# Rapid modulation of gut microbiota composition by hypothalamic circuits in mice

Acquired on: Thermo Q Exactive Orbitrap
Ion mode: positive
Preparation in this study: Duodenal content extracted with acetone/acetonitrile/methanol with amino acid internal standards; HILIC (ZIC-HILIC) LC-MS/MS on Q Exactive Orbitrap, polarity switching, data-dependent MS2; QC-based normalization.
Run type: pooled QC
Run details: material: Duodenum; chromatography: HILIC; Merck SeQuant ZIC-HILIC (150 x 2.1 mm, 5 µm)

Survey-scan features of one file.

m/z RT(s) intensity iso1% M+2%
228.123 82 9.2e4 - -
117.102 82 5.1e4 - -
140.107 85 1.6e6 - -
212.149 85 1.4e6 - -
151.096 85 7.5e5 - -
563.265 85 7.2e5 - -
104.071 85 6.5e5 - -
168.123 85 6.3e5 - -
346.179 85 4.9e5 - -
105.042 85 3.5e5 - -
64.016 85 3.5e5 - -
258.170 85 3.1e5 - -
186.112 85 2.9e5 - -
214.107 85 2.4e5 - -
79.990 85 2.3e5 - -
84.044 85 1.3e5 - -
288.155 85 1.1e5 - -
332.163 89 1.7e6 - -
238.144 89 1.5e6 - -
256.175 89 1.5e6 - -
149.074 89 1.5e6 - -
245.149 89 1.4e6 - -
239.149 89 1.1e6 - -
424.305 89 9.9e5 - -
356.254 89 9.5e5 - -
160.097 89 9.3e5 - -
372.249 89 9.2e5 - -
60.045 89 8.1e5 - -
376.190 89 7.8e5 - -
360.195 89 7.5e5 - -
300.201 89 6.9e5 - -
244.154 89 4.4e5 - -
176.038 89 4.3e5 - -
146.081 89 3.5e5 - -
212.128 89 3.0e5 - -
158.081 89 3.0e5 - -
287.196 89 2.2e5 - -
204.123 89 1.3e5 - -
164.037 89 1.2e5 - -
274.165 89 1.1e5 - -
167.081 89 6.7e4 - -
203.139 89 6.1e4 - -
292.227 89 5.9e4 - -
164.082 92 1.6e6 - -
119.061 92 1.3e6 11 -
79.041 92 1.2e6 - -
328.223 92 1.1e6 - -
372.293 92 9.6e5 - -
344.228 92 6.3e5 - -
80.049 92 6.1e5 - -
231.134 92 4.3e5 - -
215.139 92 3.1e5 - -
115.050 92 2.7e5 - -
390.205 92 1.3e5 - -
156.077 92 1.1e5 - -
96.044 92 6.8e4 - -
314.207 95 1.6e6 - -
132.066 95 7.9e5 - -
358.233 95 6.8e5 13 -
217.118 95 6.7e5 - -
401.239 95 6.4e5 - -
325.212 95 5.8e5 - -
443.286 95 5.2e5 - -
362.174 95 5.0e5 - -
344.217 95 3.8e5 - -
376.223 95 3.3e5 - -
285.075 95 2.9e5 - -
169.097 95 2.2e5 - -
439.291 95 2.1e5 - -
498.328 95 1.5e5 - -
246.152 98 1.6e6 - -
385.244 98 8.8e5 20 -
302.171 98 6.1e5 - -
152.107 98 4.7e5 - -
388.254 98 3.9e5 - -
377.228 98 3.6e5 - -
208.064 98 3.3e5 - -
401.185 98 2.8e5 - -
250.159 98 1.1e5 - -
340.084 102 1.7e6 - -
139.050 102 1.4e6 - -
187.108 102 1.3e6 - -
427.291 102 1.3e6 - -
357.111 102 1.1e6 - -
404.227 102 8.4e5 - -
718.580 102 7.0e5 - -
193.159 102 5.3e5 - -
83.058 102 4.9e5 - -
202.107 102 3.3e5 - -
373.222 102 2.8e5 - -
243.170 102 2.6e5 - -
198.112 102 2.2e5 - -
232.136 102 2.2e5 - -
445.265 102 2.2e5 - -
373.106 102 1.5e5 - -
299.139 102 1.5e5 - -
229.155 102 1.4e5 - -
135.117 102 1.4e5 - -
459.227 102 1.4e5 - -
387.223 102 1.1e5 - -
106.052 102 7.7e4 - -
542.354 105 1.1e6 - -
417.216 105 9.5e5 - -
227.175 105 5.0e5 - -
484.363 105 3.8e5 43 -
255.065 105 2.7e5 - -
318.173 105 1.0e5 - -
103.955 105 4.1e4 - -
376.153 108 1.6e6 - -
533.325 108 1.2e6 - -
154.050 108 1.1e6 - -
178.090 108 6.1e5 - -
290.116 108 4.1e5 - -
432.280 108 4.0e5 - -
348.158 108 2.8e5 - -
186.076 108 2.0e5 - -
243.134 108 1.7e5 - -
287.160 108 1.1e5 - -
314.171 108 1.1e5 - -
262.165 111 1.3e6 - -
464.300 111 5.6e5 - -
245.149 111 5.2e5 - -
390.235 111 3.0e5 - -
227.139 111 2.9e5 - -
127.087 111 2.2e5 - -
184.097 111 2.2e5 - -
316.132 111 2.2e5 - -
416.210 111 1.7e5 - -
272.131 111 1.4e5 - -
102.055 111 1.1e5 - -
569.365 111 1.1e5 - -
446.237 111 7.7e4 - -
356.217 111 7.0e4 - -
330.202 115 1.6e6 15 -
291.155 115 1.3e6 - -
403.201 115 9.5e5 20 -
176.038 115 7.5e5 - -
114.055 115 6.1e5 - -
316.186 115 6.1e5 - -
360.195 115 5.3e5 - -
224.076 115 4.6e5 - -
290.142 115 4.1e5 - -
218.121 115 3.7e5 - -
247.129 115 3.4e5 - -
295.078 115 3.2e5 - -
154.062 115 3.0e5 - -
436.254 115 2.9e5 - -
411.212 115 2.8e5 - -
358.197 115 2.7e5 - -
277.121 115 2.4e5 - -
185.092 115 2.2e5 - -
401.239 115 2.0e5 - -
62.060 115 1.9e5 - -
501.291 115 1.8e5 - -
390.168 115 1.7e5 - -
230.102 115 1.7e5 - -
199.108 115 1.6e5 - -
362.138 115 1.6e5 - -
208.046 115 1.5e5 - -
239.164 115 1.5e5 - -
433.211 115 1.3e5 - -
204.087 115 1.2e5 - -
459.281 115 1.1e5 - -
208.112 115 9.7e4 - -
241.118 115 9.4e4 - -
148.043 115 8.4e4 - -
138.055 115 7.4e4 - -
512.343 115 7.1e4 - -
127.050 115 5.6e4 - -
83.069 115 5.3e4 - -
131.081 115 4.8e4 - -
314.207 118 1.4e6 - -
208.064 118 1.0e6 - -
286.176 118 9.1e5 - -
176.074 118 8.0e5 8 -
88.076 118 3.9e5 - -
277.154 118 3.8e5 - -
259.165 118 3.1e5 - -
173.128 118 3.0e5 - -
415.255 118 2.6e5 - -
177.164 118 2.5e5 - -
195.174 118 2.3e5 - -
328.186 118 2.1e5 - -
476.306 118 2.0e5 - -
444.222 118 2.0e5 - -
340.223 118 1.9e5 - -
234.185 118 1.9e5 - -
413.239 118 1.7e5 - -
501.336 118 1.6e5 - -
470.296 118 1.4e5 - -
431.232 118 1.3e5 - -
141.113 118 1.2e5 - -
166.123 118 9.1e4 - -
550.322 118 8.2e4 - -
229.118 118 6.8e4 - -
419.195 118 6.7e4 - -
515.286 118 6.0e4 - -
225.123 118 5.0e4 - -
156.072 118 4.8e4 - -
131.118 118 4.3e4 - -
121.101 118 3.9e4 - -
417.234 121 6.3e5 - -
344.218 121 4.3e5 - -
123.085 121 3.3e5 - -
188.074 121 2.0e5 - -
526.268 121 1.3e5 - -
168.102 121 8.0e4 - -
140.071 121 5.4e4 - -
298.097 125 1.7e6 - -
425.239 125 8.6e5 22 -
497.358 125 8.1e5 - -
844.687 125 7.7e5 61 23
334.143 125 6.6e5 - -
190.107 125 6.3e5 - -
480.332 125 4.7e5 26 -
472.222 125 4.5e5 19 -
332.163 125 4.2e5 - -
185.128 125 3.7e5 - -
172.097 125 2.8e5 - -
213.123 125 2.7e5 - -
155.118 125 2.6e5 - -
118.050 125 2.3e5 - -
466.316 125 2.0e5 - -
399.224 125 1.9e5 - -
568.457 125 1.7e5 34 -
816.655 125 1.4e5 - -
372.212 125 8.6e4 - -
159.113 125 8.3e4 - -
510.328 125 8.0e4 - -
832.686 125 7.9e4 - -
167.074 125 7.4e4 - -
385.185 125 6.7e4 - -
444.245 128 1.5e6 22 -
144.982 128 1.4e6 - -
408.293 128 1.4e6 26 -
669.414 128 9.7e5 36 -
551.285 128 8.5e5 - -
461.271 128 7.1e5 - -
183.113 128 7.1e5 - -
164.074 128 6.7e5 - -
540.426 128 2.8e5 28 -
342.202 128 2.7e5 - -
818.670 128 2.3e5 54 -
441.270 128 2.3e5 - -
790.639 128 2.2e5 59 -
141.004 128 1.9e5 - -
595.379 128 1.6e5 - -
152.082 128 6.4e4 - -
440.337 128 4.7e4 - -
478.264 128 3.8e4 - -
291.100 131 1.3e6 - -
884.543 131 5.6e5 61 20
139.112 131 3.0e5 - -
402.169 131 2.7e5 - -
169.097 131 2.6e5 - -
389.185 131 2.2e5 - -
278.211 131 2.2e5 - -
762.608 131 2.2e5 - -
288.144 131 1.2e5 - -
520.333 131 9.6e4 - -
182.985 131 3.3e4 - -
526.323 134 5.3e5 - -
597.306 134 4.8e5 29 -
146.027 134 2.7e5 - -
447.260 134 1.7e5 - -
344.181 134 1.2e5 - -
148.097 134 8.4e4 - -
264.108 134 7.6e4 - -
288.155 134 7.3e4 - -
385.272 134 6.5e4 - -
100.076 138 1.3e6 - -
141.102 138 5.7e5 - -
332.181 138 5.4e5 13 -
361.196 138 4.9e5 - -
320.127 138 3.7e5 - -
250.093 138 3.5e5 - -
329.152 138 2.8e5 - -
67.042 138 2.8e5 - -
226.118 138 1.5e5 - -
386.247 138 1.3e5 - -
364.186 138 1.2e5 - -
246.097 138 1.1e5 - -
158.096 138 9.8e4 - -
267.172 138 6.7e4 - -
294.227 138 6.6e4 - -
455.250 138 6.4e4 - -
110.060 138 5.0e4 - -
167.081 138 4.9e4 - -
211.108 138 3.4e4 - -
114.062 138 3.3e4 - -
413.275 141 1.4e6 22 -
217.118 141 9.2e5 8 -
74.096 141 9.1e5 - -
427.255 141 8.7e5 22 -
836.542 141 8.3e5 55 -
435.190 141 6.2e5 - -
496.312 141 5.8e5 24 -
272.160 141 4.4e5 11 -
340.230 141 4.0e5 - -
175.148 141 3.3e5 - -
261.144 141 3.0e5 - -
482.329 141 1.9e5 30 -
277.085 141 1.7e5 - -
282.119 141 1.7e5 - -
394.196 141 9.7e4 - -
126.091 141 9.0e4 - -
269.149 141 5.9e4 - -
443.231 141 5.4e4 - -
134.081 141 5.3e4 - -
95.057 141 4.5e4 - -
208.119 141 4.0e4 - -
111.092 141 3.7e4 - -
357.213 144 1.0e6 16 -
399.260 144 8.5e5 23 -
258.145 144 5.8e5 - -
248.114 144 5.3e5 - -
162.076 144 3.5e5 - -
335.181 144 3.0e5 - -
484.276 144 2.4e5 - -
445.265 144 2.3e5 - -
358.197 144 2.2e5 - -
392.191 144 1.8e5 - -
176.092 144 1.4e5 - -
366.175 144 1.3e5 - -
450.269 144 1.2e5 - -
264.144 144 1.1e5 - -
448.254 144 1.1e5 - -
812.542 144 1.1e5 - -
583.291 144 9.8e4 - -
429.234 144 9.3e4 - -
337.273 144 8.5e4 - -
457.265 144 5.3e4 - -
304.158 144 5.3e4 - -
514.323 144 5.2e4 - -
377.324 144 3.3e4 - -
359.192 148 8.9e5 16 -
180.088 148 5.4e5 - -
486.292 148 3.0e5 - -
376.219 148 2.3e5 - -
480.277 148 1.7e5 29 -
544.313 148 1.6e5 42 -
418.225 148 1.1e5 37 -
557.361 148 8.9e4 - -
182.081 148 6.1e4 - -
107.060 148 4.5e4 - -
123.085 151 8.8e5 - -
256.129 151 7.2e5 - -
161.092 151 2.6e5 - -
185.092 151 2.4e5 - -
434.238 151 2.0e5 - -
540.338 151 1.7e5 31 -
232.129 151 1.6e5 - -
223.169 151 1.4e5 - -
388.153 151 1.3e5 - -
276.144 151 9.1e4 - -
346.143 151 7.7e4 - -
529.294 154 1.0e6 26 -
102.091 154 6.5e5 - -
150.058 154 4.8e5 - -
371.228 154 4.8e5 20 -
484.313 154 4.8e5 25 -
147.076 154 4.6e5 - -
202.107 154 3.7e5 - -
788.543 154 3.7e5 47 -
524.344 154 3.6e5 - -
129.066 154 3.0e5 - -
790.558 154 2.4e5 48 19
431.249 154 1.8e5 - -
284.160 154 1.2e5 - -
770.569 154 9.3e4 50 -
348.147 154 8.2e4 - -
626.388 154 8.0e4 - -
573.356 154 8.0e4 - -
174.149 154 7.3e4 - -
118.068 154 7.1e4 - -
385.208 154 7.0e4 - -
461.260 154 6.6e4 - -
548.324 154 6.0e4 - -
403.218 158 1.6e6 17 -
224.083 158 1.6e6 14 31
276.101 158 4.2e5 - -
512.308 158 4.1e5 - -
321.111 158 4.0e5 - -
769.481 158 2.3e5 - -
226.144 158 2.1e5 - -
420.245 158 2.0e5 - -
442.265 158 1.5e5 - -
303.155 158 1.5e5 - -
318.166 158 1.4e5 - -
375.169 158 1.0e5 - -
742.537 158 7.6e4 - -
315.137 158 5.1e4 - -
786.526 158 3.8e4 - -
210.112 158 3.2e4 - -
189.087 161 6.9e5 - -
114.055 161 1.7e5 - -
150.077 161 1.6e5 - -
276.126 161 1.6e5 - -
340.259 161 1.4e5 - -
139.050 161 1.3e5 - -
